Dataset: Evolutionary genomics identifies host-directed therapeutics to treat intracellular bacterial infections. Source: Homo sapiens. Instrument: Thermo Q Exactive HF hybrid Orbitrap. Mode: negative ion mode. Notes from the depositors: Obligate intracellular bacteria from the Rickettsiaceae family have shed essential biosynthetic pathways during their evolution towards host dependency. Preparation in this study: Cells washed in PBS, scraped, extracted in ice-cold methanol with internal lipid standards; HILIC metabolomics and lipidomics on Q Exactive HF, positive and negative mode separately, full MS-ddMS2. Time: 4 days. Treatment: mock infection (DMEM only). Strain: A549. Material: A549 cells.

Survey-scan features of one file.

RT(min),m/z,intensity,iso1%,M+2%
9.83,364.0073,2.1e5,-,-
9.83,301.7932,5.2e5,-,-
9.83,1494.9794,2.2e5,-,-
9.85,727.5117,8.2e5,-,-
9.86,1560.0120,4.9e5,-,-
9.86,1542.0093,2.8e5,-,-
9.86,364.2582,1.9e5,-,-
9.87,301.7857,2.8e5,-,-
9.87,832.4985,3.2e5,-,-
9.87,1493.9753,2.7e5,-,-
9.88,1561.0165,4.4e5,61,-
9.89,1541.0059,3.4e5,-,-
9.89,1504.0254,2.2e5,114,-
9.89,1536.9723,1.9e5,-,-
9.90,1482.0420,1.1e6,89,50
9.90,1562.9900,2.9e5,85,-
9.90,633.3443,2.6e5,-,-
9.90,586.3280,2.3e5,-,-
9.91,301.7898,4.2e5,-,-
9.94,1445.0321,3.8e5,50,15
9.94,1418.0129,2.1e5,101,46
9.95,535.5466,3.7e5,49,-
9.98,1444.0289,3.8e5,-,-
9.98,795.5969,2.9e5,-,-
10.00,1470.0445,4.7e5,107,45
10.11,759.6183,2.0e5,-,-
10.12,821.6440,2.6e5,-,-
10.12,1432.0283,7.7e5,84,41
10.12,1454.0105,2.7e5,87,-
10.14,1480.0246,1.9e5,85,-
10.16,964.7272,1.9e5,-,-
10.17,1458.0428,7.0e5,82,43
10.17,1484.0589,3.9e5,87,46
10.18,767.6790,1.8e5,50,-
10.21,793.6948,4.5e5,62,-
10.21,779.6791,4.1e5,54,16
10.23,776.6792,1.9e5,-,-
10.31,277.2174,1.9e5,-,-
10.33,445.2218,1.8e5,-,-
10.34,350.1258,1.7e5,-,-
